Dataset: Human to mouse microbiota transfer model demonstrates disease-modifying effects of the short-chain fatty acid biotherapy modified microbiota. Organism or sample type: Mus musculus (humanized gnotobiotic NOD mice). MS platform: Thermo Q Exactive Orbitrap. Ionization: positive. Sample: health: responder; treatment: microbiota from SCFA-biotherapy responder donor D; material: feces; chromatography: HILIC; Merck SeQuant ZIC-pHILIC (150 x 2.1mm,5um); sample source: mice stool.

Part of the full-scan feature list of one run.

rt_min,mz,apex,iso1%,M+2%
17.71,227.1007,1.9e6,-,-
17.73,235.1292,3.0e6,-,-
17.76,675.2506,1.5e6,56,-
17.79,138.1028,5.2e6,-,-
17.79,335.1569,1.9e6,-,-
17.81,359.1674,3.8e6,21,-
17.81,243.0269,1.2e6,-,-
17.82,391.1826,2.1e6,-,-
17.82,262.1402,1.2e6,-,-
17.85,228.6140,1.4e6,-,-
17.87,260.0533,5.0e6,10,-
17.90,148.1142,3.8e6,-,-
17.90,307.1617,3.0e6,16,-
17.90,457.2238,1.3e6,-,-
17.91,248.0768,3.8e6,-,-
17.91,416.2021,2.1e6,-,-
17.91,148.1526,1.8e6,-,-
17.91,249.1447,1.7e6,-,-
17.91,233.1248,1.6e6,-,-
17.91,756.2768,1.3e6,-,-
17.91,186.1241,1.2e6,-,-
17.95,456.2204,3.8e6,-,-
17.98,348.1919,2.9e6,25,-
17.98,147.1130,2.3e6,-,-
17.98,200.1287,1.6e6,-,-
17.98,264.6304,1.3e6,-,-
17.99,116.1071,3.9e6,-,-
17.99,295.2017,1.4e6,-,-
18.01,481.2144,3.3e6,-,-
18.01,351.1763,2.6e6,-,-
18.01,290.1464,2.4e6,-,-
18.01,190.1079,1.5e6,-,-
18.02,148.1497,4.0e6,-,-
18.02,148.1816,1.8e6,-,-
18.04,148.1432,4.4e6,-,-
18.04,264.0719,2.2e6,-,-
18.04,148.0856,1.8e6,-,-
18.07,149.1309,3.3e6,-,-
18.07,307.1771,2.7e6,25,-
18.07,188.1763,2.0e6,-,-
18.07,324.6793,1.6e6,-,-
18.09,97.9914,3.1e6,-,-
18.10,148.1211,5.8e6,-,-
18.10,148.1550,5.5e6,-,-
18.10,254.1502,3.9e6,16,-
18.10,148.1172,3.2e6,-,-
18.10,148.1079,1.5e6,-,-
18.10,310.0755,1.2e6,-,-
18.12,263.1605,4.8e6,-,-
18.12,191.1031,3.4e6,-,-
18.13,224.1133,5.2e6,-,-
18.13,383.1233,1.4e6,-,-
18.15,220.1548,3.7e6,-,-
18.18,116.0820,3.1e6,-,-
18.18,276.1961,1.7e6,-,-
18.21,323.1969,1.6e6,-,-
18.23,148.1566,1.8e6,-,-
18.23,275.1360,1.3e6,-,-
18.24,164.0920,1.3e6,-,-
18.26,229.1552,1.5e6,-,-
18.38,362.1664,1.3e6,-,-
18.38,152.1074,1.1e6,-,-
18.40,290.1717,3.9e6,-,-
18.41,289.1549,1.6e6,-,-
18.49,238.1554,2.8e6,-,-
18.49,267.1567,1.5e6,-,-
18.51,334.1767,2.5e6,-,-
18.51,188.1162,2.4e6,18,-
18.52,330.1819,2.0e6,-,-
18.54,248.1696,1.9e6,-,-
18.57,300.6410,1.5e6,-,-
18.60,280.2025,1.3e6,-,-
18.72,375.2127,5.4e6,22,-
18.72,199.1196,2.1e6,-,-
18.72,160.1528,1.3e6,-,-
18.72,132.1386,1.2e6,-,-
18.76,304.1658,1.5e6,-,-
18.77,316.1368,1.5e6,-,-
18.79,106.0864,3.9e6,-,-
18.80,335.1582,1.3e6,-,-
18.82,214.0913,1.9e6,-,-
18.83,211.1447,1.8e6,-,-
18.85,126.0916,3.3e6,-,-
18.85,118.0865,1.9e6,-,-
18.85,279.1708,1.6e6,-,-
18.91,116.0708,3.2e6,6,-
18.92,320.1823,1.8e6,-,-
18.94,143.1182,6.0e6,8,-
18.94,355.2230,2.7e6,-,-
18.94,191.1548,1.6e6,-,-
18.97,171.1133,1.9e6,-,-
18.97,278.1869,1.4e6,-,-
18.99,193.1342,2.5e6,-,-
19.02,309.1455,1.3e6,-,-
19.02,257.1615,1.2e6,-,-
19.05,137.1076,2.3e6,-,-
19.05,281.1864,2.2e6,-,-
19.05,251.1759,1.3e6,-,-
19.05,212.1763,1.2e6,20,-
19.05,183.1134,1.2e6,-,-
19.06,182.1028,1.8e6,-,-
19.06,217.1915,1.2e6,-,-
19.09,293.1712,4.0e6,-,-
19.11,311.1971,1.1e6,-,-
19.13,144.9825,1.4e6,-,-
19.14,273.1272,1.7e6,-,-
19.16,318.1817,1.5e6,30,-
19.17,186.1607,1.3e6,-,-
19.19,345.2024,1.2e6,-,-
19.24,270.1816,2.1e6,-,-
19.24,157.1339,1.3e6,-,-
19.28,346.1765,3.8e6,21,-
19.36,294.1819,2.3e6,-,-
19.36,453.2037,1.4e6,-,-
19.41,205.1552,1.8e6,-,-
19.45,319.1623,5.8e6,-,-
19.45,295.1656,1.4e6,-,-
19.47,452.2002,5.7e6,-,-
19.47,296.1973,3.2e6,17,-
19.49,167.1184,4.0e6,-,-
19.52,233.1612,4.2e6,-,-
19.55,161.1288,2.2e6,-,-
19.63,282.1570,1.6e6,-,-
19.64,242.1613,1.6e6,-,-
19.66,345.1815,1.8e6,-,-
19.74,398.2041,2.5e6,-,-
19.75,273.1565,2.1e6,-,-
19.77,409.1971,3.0e6,28,-
19.77,364.1870,2.1e6,27,-
19.77,254.1870,1.7e6,-,-
19.79,148.0971,4.7e6,-,-
19.80,265.1549,1.5e6,-,-
19.80,268.1753,1.3e6,-,-
19.80,212.1734,1.1e6,-,-
19.83,223.1446,1.8e6,-,-
19.83,214.1463,1.8e6,-,-
19.85,213.1357,2.5e6,-,-
19.85,326.2077,1.9e6,19,-
19.85,283.1656,1.9e6,-,-
19.85,231.1343,1.8e6,-,-
19.85,157.5972,1.4e6,-,-
19.85,131.1182,1.3e6,-,-
19.88,212.1187,1.3e6,-,-
19.90,374.2369,1.5e6,-,-
19.91,271.1656,3.6e6,-,-
19.91,260.1972,2.7e6,-,-
19.91,308.1972,1.8e6,-,-
19.91,139.1233,1.5e6,-,-
19.91,423.2279,1.3e6,-,-
19.93,146.1371,5.1e6,-,-
19.93,228.1434,3.2e6,-,-
19.96,255.1457,1.8e6,-,-
19.96,350.1714,1.1e6,-,-
19.99,428.2151,1.7e6,-,-
20.01,136.0971,2.3e6,-,-
20.01,311.1604,1.2e6,-,-
20.02,147.1131,4.8e6,-,-
20.02,248.1431,1.8e6,-,-
20.04,207.1135,2.3e6,-,-
20.07,290.1506,2.4e6,22,-
20.07,231.1709,1.4e6,-,-
20.09,236.1762,1.5e6,-,-
20.10,373.2337,6.2e6,-,-
20.10,266.1607,3.3e6,-,-
20.10,393.2251,2.9e6,-,-
20.10,315.1550,2.2e6,-,-
20.10,267.1345,1.9e6,-,-
20.10,288.1712,1.6e6,29,-
20.10,306.1818,1.5e6,-,-
20.10,205.1552,1.4e6,-,-
20.10,369.2142,1.2e6,-,-
20.12,97.9914,3.5e6,-,-
20.12,234.0776,2.9e6,-,-
20.12,138.1119,2.6e6,-,-
20.13,357.1782,4.1e6,18,15
20.13,348.1920,2.4e6,-,-
20.13,179.0926,1.8e6,-,-
20.15,256.1658,2.9e6,-,-
20.15,338.2076,1.7e6,-,-
20.15,370.2336,1.6e6,32,-
20.15,362.2013,1.5e6,29,-
20.20,393.1695,4.0e6,-,-
20.21,537.2453,1.1e6,-,-
20.21,246.1344,1.1e6,-,-
20.23,380.1819,4.8e6,23,-
20.23,227.1503,1.9e6,-,-
20.23,215.6553,1.8e6,-,-
20.23,295.1658,1.7e6,-,-
20.23,303.1674,1.3e6,-,-
20.23,374.2044,1.1e6,-,-
20.24,465.2715,3.1e6,28,-
20.24,336.1919,3.0e6,-,-
20.24,309.1659,2.8e6,-,-
20.24,449.2402,2.4e6,-,-
20.24,286.1766,1.6e6,-,-
20.24,248.6352,1.5e6,-,-
20.24,337.1754,1.1e6,-,-
20.26,310.1756,2.1e6,-,-
20.26,272.1972,1.4e6,-,-
20.26,158.6155,1.4e6,-,-
20.26,373.1756,1.3e6,-,-
20.28,324.1915,2.4e6,-,-
20.28,301.1757,1.8e6,-,-
20.28,366.2020,1.4e6,-,-
20.28,313.1759,1.3e6,-,-
20.29,264.1711,4.3e6,-,-
20.29,137.1076,2.6e6,-,-
20.29,351.2509,1.5e6,-,-
20.29,285.1602,1.3e6,-,-
20.29,285.1448,1.3e6,-,-
20.31,342.2026,5.5e6,-,-
20.31,398.1935,2.9e6,-,-
20.32,292.1513,6.0e6,38,-
20.32,151.6773,4.1e6,-,-
20.34,341.2629,5.4e6,-,-
20.34,155.1180,2.0e6,-,-
20.34,298.1761,1.9e6,-,-
20.34,367.1864,1.7e6,-,-
20.34,329.1706,1.2e6,-,-
20.35,280.1660,4.3e6,-,-
20.37,149.1076,3.3e6,-,-
20.37,199.1808,2.7e6,-,-
20.37,157.1342,1.3e6,-,-
20.39,341.1708,2.6e6,-,-
20.39,128.9537,1.3e6,-,-
20.40,224.1287,2.9e6,-,-
20.40,162.6171,2.3e6,-,-
20.40,340.2178,2.0e6,-,-
20.40,136.6020,1.7e6,-,-
20.40,326.1714,1.5e6,-,-
20.42,276.1702,2.4e6,-,-
20.42,365.2397,2.1e6,-,-
20.42,475.3262,1.6e6,-,-
20.43,338.2213,4.2e6,-,-
20.43,143.6096,2.7e6,-,-
20.43,445.2416,1.8e6,-,-
20.43,391.2343,1.8e6,-,-
20.43,129.1261,1.6e6,-,-
20.43,92.0426,1.3e6,-,-
20.45,245.1860,4.8e6,-,-
20.45,239.1587,4.2e6,-,-
20.46,128.6229,5.4e6,-,-
20.48,364.2447,3.1e6,-,-
20.48,163.1078,2.4e6,-,-
20.48,114.1277,2.3e6,-,-
20.49,305.1500,3.4e6,-,-
20.51,153.1297,6.3e6,-,-
20.51,200.1889,3.3e6,-,-
20.53,312.1915,4.0e6,-,-
20.53,199.1449,2.2e6,-,-
20.54,179.1182,3.0e6,-,-
20.54,146.0815,1.8e6,-,-
20.56,296.1609,2.6e6,-,-
20.56,292.6528,1.4e6,-,-
20.57,151.5806,4.2e6,-,-
20.57,373.1729,1.7e6,-,-
20.59,327.1913,3.3e6,-,-
20.59,384.2123,2.0e6,-,-
20.59,242.1502,1.8e6,-,-
20.59,104.0962,1.4e6,-,-
20.59,374.2372,1.3e6,-,-
20.60,217.1550,2.6e6,-,-
20.60,240.1435,2.5e6,-,-
20.60,437.2039,1.9e6,-,-
20.62,451.2560,2.3e6,-,-
20.62,219.1706,1.8e6,-,-
20.62,318.1812,1.3e6,-,-
20.62,145.6214,1.2e6,-,-
20.62,301.1753,1.2e6,-,-
20.62,201.1237,1.1e6,-,-
20.63,383.2284,3.2e6,-,-
20.63,343.2057,1.2e6,-,-
20.65,315.1551,4.1e6,-,-
20.65,191.1394,2.7e6,-,-
20.65,251.1395,2.4e6,25,-
20.67,407.2292,2.4e6,-,-
20.67,272.1727,1.6e6,-,-
20.68,153.1026,4.8e6,-,-
20.70,367.2342,5.7e6,20,-
20.70,377.2187,4.7e6,22,-
20.70,293.1608,3.0e6,-,-
20.70,364.1871,1.6e6,-,-
20.70,159.6234,1.6e6,-,-
20.71,372.2129,5.8e6,10,-
20.71,324.1916,2.7e6,-,-
20.71,281.1501,2.2e6,18,-
20.71,104.0934,1.7e6,-,-
20.71,481.2146,1.5e6,-,-
20.71,117.5839,1.3e6,-,-
20.71,104.1184,1.2e6,-,-
20.73,359.2010,2.0e6,-,-
20.74,341.2187,3.7e6,-,-
20.74,416.2038,3.4e6,25,-
20.74,310.1763,2.9e6,-,-
20.74,316.1864,2.1e6,20,-
20.76,250.1556,4.3e6,19,-
20.76,228.1338,1.8e6,-,-
20.76,345.1658,1.8e6,-,-
20.76,200.1400,1.6e6,-,-
20.76,371.1814,1.4e6,-,-
20.78,266.1610,1.7e6,-,-
20.79,258.1552,5.7e6,14,-
20.79,411.2357,4.9e6,-,-
20.79,322.1761,2.4e6,-,-
20.79,120.1022,1.7e6,-,-
20.79,278.1867,1.4e6,-,-
20.79,326.1709,1.3e6,-,-
20.81,249.1814,2.9e6,-,-
20.81,147.1132,2.5e6,-,-
20.86,287.6695,2.6e6,-,-
20.86,413.2516,2.5e6,-,-
20.87,336.1735,1.6e6,-,-
20.87,273.1566,1.3e6,-,-
20.89,283.1655,3.3e6,-,-
20.90,401.2415,4.5e6,-,-
20.90,298.1885,3.8e6,-,-
20.90,272.1971,2.4e6,-,-
20.90,272.1610,1.4e6,-,-
20.92,123.0919,6.4e6,-,-
20.92,352.1869,4.1e6,-,-
20.92,382.1977,3.9e6,-,-
20.92,316.1618,2.6e6,-,-
20.92,165.1027,2.5e6,-,-
20.92,362.2043,2.3e6,31,-
20.92,431.2622,1.8e6,-,-
20.93,301.1879,3.5e6,-,-
20.93,355.2345,2.9e6,18,-
20.93,188.1763,1.4e6,-,-
20.93,527.2357,1.2e6,-,-
20.95,399.1755,1.3e6,-,-
20.95,156.1499,1.1e6,-,-
20.96,370.1973,2.5e6,-,-
20.96,402.2217,1.6e6,-,-
20.96,216.1348,1.4e6,-,-
20.96,263.1393,1.3e6,-,-
20.96,207.6398,1.2e6,-,-
20.98,347.1820,4.2e6,19,-
20.98,270.1443,4.1e6,-,-
20.98,303.1687,1.6e6,-,-
21.00,343.1866,4.6e6,-,-
21.00,288.0937,3.0e6,-,-
21.00,138.1121,2.6e6,-,-
21.00,228.1701,1.5e6,-,-
21.00,327.2038,1.5e6,-,-
21.00,387.2338,1.2e6,-,-
21.01,262.1555,3.3e6,21,-
21.01,341.1711,1.8e6,-,-
21.01,189.1746,1.5e6,-,-
21.01,353.1870,1.2e6,-,-
21.01,203.1033,1.1e6,-,-
21.03,384.2270,2.4e6,-,-
21.03,130.6024,1.8e6,-,-
21.03,233.1502,1.4e6,-,-
21.03,458.2237,1.3e6,27,-
21.04,130.0865,3.4e6,12,-
21.04,429.2464,2.8e6,21,-
21.06,314.1808,1.6e6,-,-
21.07,189.1462,1.6e6,-,-
21.09,297.1448,2.1e6,18,-
21.09,189.1781,1.8e6,-,-
21.11,254.1501,1.3e6,-,-
21.12,97.9914,5.1e6,-,-
21.12,134.1179,2.1e6,-,-
21.12,309.1666,1.3e6,-,-
21.14,418.2191,5.3e6,21,-
21.14,325.1885,1.8e6,-,-
21.14,189.1925,1.2e6,-,-
21.15,366.1858,1.9e6,29,-
21.15,244.1657,1.5e6,-,-
21.15,284.1600,1.3e6,-,-
21.17,106.0864,2.0e6,-,-
21.18,92.0708,3.1e6,-,-
21.20,340.1875,4.2e6,17,-
21.20,374.1926,3.4e6,-,-
21.21,317.0976,3.2e6,-,-
21.21,136.0972,2.6e6,-,-
21.21,386.1921,2.1e6,-,-
21.21,383.1939,1.9e6,-,-
21.21,274.1396,1.4e6,-,-
21.23,338.1713,1.5e6,-,-
21.23,324.1562,1.3e6,-,-
21.25,221.1501,1.6e6,-,-
21.25,377.1914,1.5e6,-,-
21.26,425.1922,2.9e6,-,-
21.26,347.1941,2.8e6,-,-
21.26,368.1818,2.7e6,-,-
21.26,266.1619,2.1e6,-,-
21.26,296.1606,1.7e6,-,-
21.26,166.1079,1.7e6,-,-
21.28,359.1816,3.1e6,-,-
21.28,398.1924,2.1e6,28,-
21.28,330.1670,1.9e6,-,-
21.28,417.1866,1.6e6,-,-
21.28,465.2091,1.3e6,-,-
21.29,265.1126,1.7e6,-,-
21.29,275.1510,1.7e6,-,-
21.31,163.1082,2.8e6,-,-
21.31,188.1400,1.6e6,-,-
21.31,202.1445,1.2e6,-,-
21.32,404.2030,1.2e6,-,-
